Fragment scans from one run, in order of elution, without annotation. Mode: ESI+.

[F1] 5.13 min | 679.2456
strong (>30%): 337.103 365.135
medium (5-30%): 335.222 338.106 366.142 367.146
weak (<5%): 243.095 335.178 339.106 363.205 365.035 366.092 367.201 369.223 676.374 677.321 677.362 677.405

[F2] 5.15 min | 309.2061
strong (>30%): 98.053 109.065 121.096 123.009 147.053 163.041 264.211 291.169 291.204 292.230 293.212 307.187
medium (5-30%): 99.064 173.120 263.210 273.169 281.201 291.136

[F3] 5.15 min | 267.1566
strong (>30%): 267.156
medium (5-30%): 98.110 118.072 125.058 125.100 135.073 149.082 175.126 183.114 187.069 209.157 249.118 249.188 250.237 251.194 251.869 265.264

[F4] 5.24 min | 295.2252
strong (>30%): 277.213 279.230 295.223
medium (5-30%): 93.071 107.086 109.104 121.100 135.118 151.111 161.133 177.128 181.126 189.109 259.206 277.157 278.213 279.197 293.205

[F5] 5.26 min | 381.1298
strong (>30%): 381.125
medium (5-30%): 111.081 261.107 379.201
weak (<5%): 109.105 112.122 145.042 177.134 193.103 201.077 218.098 275.244 281.214 362.229 363.100 363.246 366.225 379.070

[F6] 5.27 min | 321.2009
strong (>30%): 321.205
medium (5-30%): 96.997 102.066 147.027 163.135 176.057 193.082 199.140 216.117 218.074 247.086 250.211 286.173 303.186 303.230 305.205 319.192 319.239

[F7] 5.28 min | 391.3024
strong (>30%): 389.192
medium (5-30%): 117.097 159.032 167.028 179.182 183.150 187.118 233.079 263.221 299.246 301.317 351.170 353.254 355.257 355.280 356.286 357.225 371.280

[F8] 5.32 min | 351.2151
strong (>30%): 207.097 349.199 351.210
medium (5-30%): 127.112 139.042 155.073 161.053 163.043 165.132 171.106 235.125 237.098 257.066 277.204 332.253 349.142 349.180 349.256

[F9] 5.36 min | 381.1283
strong (>30%): 223.122 317.078 345.119 379.083 379.112 379.178 379.205 379.244
medium (5-30%): 123.110 149.058 193.121 203.104 229.125 252.178 261.061 285.098 291.147 348.182

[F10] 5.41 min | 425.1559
strong (>30%): 425.155
medium (5-30%): 423.244
weak (<5%): 123.121 143.163 150.051 157.090 173.074 175.140 207.076 227.123 253.189 334.099 349.184 405.200 406.243 408.250 409.334 423.324

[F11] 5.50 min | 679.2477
strong (>30%): 337.102 365.135
medium (5-30%): 338.105 366.139
weak (<5%): 267.156 293.211 338.032 339.114 353.164 363.116 364.118 365.219 365.272 366.081 367.140 367.205 367.246 676.411

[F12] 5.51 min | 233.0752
strong (>30%): 233.075
weak (<5%): 175.113 209.047 217.193

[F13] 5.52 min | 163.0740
strong (>30%): 105.025 163.072
medium (5-30%): 84.864

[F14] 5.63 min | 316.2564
strong (>30%): 149.060
medium (5-30%): 105.034 150.062 279.229
weak (<5%): 141.127 173.116 175.095 233.223 243.210 280.236 297.239 299.254

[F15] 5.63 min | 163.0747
strong (>30%): 105.032 163.071

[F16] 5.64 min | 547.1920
strong (>30%): 337.104
medium (5-30%): 233.078 234.088 337.230 338.106 545.172 545.341 545.373
weak (<5%): 163.074 217.169 227.110 255.235 261.114 291.191 331.277 338.055 392.142 545.113

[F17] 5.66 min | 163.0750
strong (>30%): 105.032 163.072
medium (5-30%): 75.934

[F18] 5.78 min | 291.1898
strong (>30%): 291.189
medium (5-30%): 125.088 275.229
weak (<5%): 107.085 133.090 145.107 165.071 166.098 179.106 180.102 183.173 189.120 193.121 199.074 201.111 273.191 275.137 275.194

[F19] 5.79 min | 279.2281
strong (>30%): 137.131 261.221 279.225
medium (5-30%): 95.085 105.035 109.099 123.102 123.120 138.074 165.128 165.159 177.129 181.122 194.141 209.147 223.164 263.229 277.071

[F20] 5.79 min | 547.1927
strong (>30%): 337.102
medium (5-30%): 233.067 261.113 338.104 339.110 545.299 545.363
weak (<5%): 218.069 234.077 245.103 249.131 273.079 333.153 431.209 471.299 515.299 545.169 545.230

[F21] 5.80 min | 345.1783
strong (>30%): 345.176
medium (5-30%): 163.075 164.080 289.123
weak (<5%): 105.032 149.132 150.058 185.114 185.158 214.999 215.022 215.075 257.193 290.120 309.295 328.196 329.180 336.194

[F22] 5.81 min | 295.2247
strong (>30%): 277.205 293.211 295.222
medium (5-30%): 117.029 125.064 163.106 177.126 183.132 191.112 207.139 231.214 259.192 275.192 276.193 278.217 279.237 293.131 293.176

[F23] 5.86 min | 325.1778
strong (>30%): 156.988 213.053 269.111 307.257
medium (5-30%): 91.058 123.086 136.994 138.980 141.131 169.080 184.081 214.034 215.053 249.184 254.074 270.125 289.199 307.177

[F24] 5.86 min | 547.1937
strong (>30%): 337.103
medium (5-30%): 125.098 233.078 255.229 337.041 337.232 338.106 544.294 545.309 545.339
weak (<5%): 125.064 172.112 209.081 335.224 431.242 527.322 544.188 545.136

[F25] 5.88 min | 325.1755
strong (>30%): 156.992 213.051 323.174 323.199
medium (5-30%): 98.069 98.988 99.080 110.988 138.986 177.100 179.076 213.008 267.104 269.114 283.161 305.249 309.237 323.135

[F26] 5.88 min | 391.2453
strong (>30%): 391.250
medium (5-30%): 148.986 163.064 175.150 213.135 223.197 245.156 259.207 265.258 285.198 309.163 331.150 332.128 347.212 350.169 351.166 389.124 389.253

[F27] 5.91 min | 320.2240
strong (>30%): 301.215 320.226
medium (5-30%): 113.088 150.065 175.148 185.119 191.138 204.054 233.056 237.206 252.267 275.196 302.221 303.247 311.062 318.203 318.235 318.277

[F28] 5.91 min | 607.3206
strong (>30%): 227.129 261.106 262.115 263.127 265.135 267.155 277.220 337.113 365.132 366.134 604.426
medium (5-30%): 177.100 181.061 237.992 261.078 266.263 367.140 463.339

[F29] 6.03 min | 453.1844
strong (>30%): 453.189
medium (5-30%): 105.034 173.121 183.098 198.134 221.051 451.275 451.318
weak (<5%): 125.100 180.135 189.161 203.147 275.174 291.212 294.269 297.236 313.162 435.261

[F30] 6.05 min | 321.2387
strong (>30%): 321.237
medium (5-30%): 97.068 111.113 151.150 192.998 197.138 263.048 263.238 281.218 319.214
weak (<5%): 95.046 162.085 176.136 193.111 253.019 263.208 277.171 302.188

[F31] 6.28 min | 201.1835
strong (>30%): 201.180
medium (5-30%): 95.084 103.067 117.092 131.065 163.135
weak (<5%): 89.044 89.062 97.065 97.099 101.059 135.104 145.120 149.129

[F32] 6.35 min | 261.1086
strong (>30%): 187.115 243.202

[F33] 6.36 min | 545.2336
strong (>30%): 149.061 163.074
medium (5-30%): 105.034 150.062 164.077 193.084 194.086 221.115 307.119 337.094 365.152 366.161 543.262 543.301
weak (<5%): 133.086 291.226 319.214 338.077

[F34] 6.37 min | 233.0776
strong (>30%): 233.075
medium (5-30%): 121.103
weak (<5%): 121.074 177.160 196.089 215.774

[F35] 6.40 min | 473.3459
strong (>30%): 473.345
medium (5-30%): 133.091 177.109 194.052 221.139 427.319 455.313 471.288
weak (<5%): 87.035 89.042 95.087 113.138 125.139 302.208 381.315 428.319 429.795 464.342

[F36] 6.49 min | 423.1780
strong (>30%): 423.179
medium (5-30%): 133.086 239.149 301.143 421.350
weak (<5%): 89.058 92.057 95.085 161.084 180.992 240.148 277.217 279.231 294.095 302.137 400.272 404.268 421.250

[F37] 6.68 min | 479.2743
strong (>30%): 219.005 349.139 405.200 479.273
medium (5-30%): 136.997 172.998 191.008 193.062 200.993 220.005 237.017 275.066 293.079 406.185 423.219 465.366
weak (<5%): 133.089 406.217

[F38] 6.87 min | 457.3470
strong (>30%): 457.346
medium (5-30%): 207.175 455.351
weak (<5%): 97.091 123.083 154.085 189.158 191.142 229.118 229.153 230.164 233.146 234.157 243.167 375.194 405.252 437.329 438.351

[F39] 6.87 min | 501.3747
strong (>30%): 501.372
medium (5-30%): 499.365
weak (<5%): 117.095 139.102 175.078 175.139 233.160 240.002 259.094 263.249 276.144 294.240 301.760 312.270 459.228 467.266 484.339 499.171

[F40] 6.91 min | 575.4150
strong (>30%): 575.411
medium (5-30%): 397.345 398.346
weak (<5%): 163.073 261.113 337.106 365.135 415.358 416.352 573.207 573.355

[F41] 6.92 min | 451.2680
strong (>30%): 451.266
medium (5-30%): 126.064 134.078 143.068 149.135 151.144 187.148 228.130 239.143 295.240 299.256 307.160 311.210 435.384 436.352 449.274 449.328 449.356

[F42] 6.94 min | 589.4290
strong (>30%): 589.428
medium (5-30%): 337.110
weak (<5%): 191.093 217.135 242.121 289.175 312.256 337.095 365.141 379.280 395.204 411.310 413.362 427.238 569.346 587.371 587.412 587.471

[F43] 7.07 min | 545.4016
strong (>30%): 545.401
medium (5-30%): 337.104
weak (<5%): 117.092 193.085 227.120 233.081 233.163 241.109 245.142 338.108 355.278 465.277 525.328 525.394 526.377 543.158 543.342 543.384

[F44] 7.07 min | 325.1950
strong (>30%): 95.079 121.100 155.101 205.084 215.155 261.142 277.215 307.258 308.274 309.226
medium (5-30%): 99.079 163.147 185.149 248.248 291.142 320.101 323.235 323.261

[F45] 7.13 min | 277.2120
strong (>30%): 277.210
medium (5-30%): 96.016 218.912 222.120 233.131 233.191

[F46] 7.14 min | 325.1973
strong (>30%): 325.197
medium (5-30%): 139.158 163.150 173.129 179.177 197.061 231.202 247.235 269.130 285.249 287.272 305.209 306.186 307.216 307.265 308.260 309.285 322.719

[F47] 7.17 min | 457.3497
strong (>30%): 457.353
medium (5-30%): 167.078 175.144 213.176 216.137 246.156 277.185 279.227 409.307 436.340 437.284 437.335 438.358 439.327 439.359 441.319 455.278 455.343

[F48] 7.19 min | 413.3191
strong (>30%): 413.325
medium (5-30%): 83.086 101.065 163.116 177.126 183.055 189.096 195.136 277.212 281.238 299.259 411.354
weak (<5%): 147.115 153.068 239.165 253.174 268.126 393.339

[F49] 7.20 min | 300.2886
strong (>30%): 111.119 125.099 133.109 161.065 189.166 239.234 282.275
medium (5-30%): 95.085 125.053 212.167 233.069 235.209 237.220 238.180 247.248 254.281 283.180 283.287

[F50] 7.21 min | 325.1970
strong (>30%): 325.196
medium (5-30%): 95.083 97.072 109.104 179.145 197.010 215.012 223.205 225.182 253.081 259.096 291.129 291.272 307.286
weak (<5%): 273.241 281.285 283.253 323.260

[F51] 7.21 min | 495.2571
strong (>30%): 493.324 495.258
medium (5-30%): 101.065 183.069 200.165 211.098 226.200 234.156 261.219 281.101 323.294 355.219 439.183 475.354 475.405 479.386 492.295 492.348

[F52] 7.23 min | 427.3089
strong (>30%): 427.315
medium (5-30%): 84.083 111.045 135.110 175.151 179.172 197.127 201.102 229.108 277.229 297.247 321.276 339.263 340.273 381.304 393.337 411.341 425.332

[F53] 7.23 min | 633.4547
strong (>30%): 633.448
medium (5-30%): 337.106 631.417
weak (<5%): 199.136 227.129 270.158 291.123 319.200 321.248 334.212 335.214 338.132 341.165 383.304 425.357 613.496 631.373 631.470

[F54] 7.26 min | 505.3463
strong (>30%): 505.350
medium (5-30%): 502.379 503.343 503.380
weak (<5%): 81.024 97.052 180.107 207.111 225.073 226.151 227.058 407.247 468.407 470.331 471.349 485.385 487.302 489.350

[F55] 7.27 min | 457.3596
strong (>30%): 421.346 455.348 457.358
medium (5-30%): 85.065 177.164 191.180 193.163 265.195 311.253 420.313 422.321 422.356 437.349 438.374 439.316 439.356 440.367 455.248

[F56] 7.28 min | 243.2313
strong (>30%): 103.080 117.099 135.124 147.099 149.130
medium (5-30%): 240.741

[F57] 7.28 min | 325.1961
strong (>30%): 325.196
medium (5-30%): 97.104 109.104 122.097 175.149 207.168 209.190 212.129 235.204 241.217 253.231 267.137 269.230 272.251 277.209 307.199 309.272 323.267

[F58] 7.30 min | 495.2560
strong (>30%): 493.331 495.254
medium (5-30%): 125.109 133.083 182.991 199.133 209.162 286.129 365.189 385.148 435.380 439.183 441.216 443.352 476.295 479.396 492.333 493.287

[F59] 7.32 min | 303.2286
strong (>30%): 145.068 191.186 248.102 284.293 301.101

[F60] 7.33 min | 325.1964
strong (>30%): 325.198
medium (5-30%): 85.100 93.070 111.084 149.124 177.169 209.185 211.052 240.232 241.217 255.232 255.285 266.254 288.264 291.178 291.265 305.237 309.276

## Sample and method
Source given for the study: environmental samples
Mass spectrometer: maXis
Study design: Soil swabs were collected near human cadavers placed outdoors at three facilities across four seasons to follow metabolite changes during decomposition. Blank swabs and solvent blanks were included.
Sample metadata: treatment: cadaver decomposition; material: soil swab near human cadaver; method: reverse phase C18, positive ESI, maXis II; setting: semi-arid steppe facility
Title: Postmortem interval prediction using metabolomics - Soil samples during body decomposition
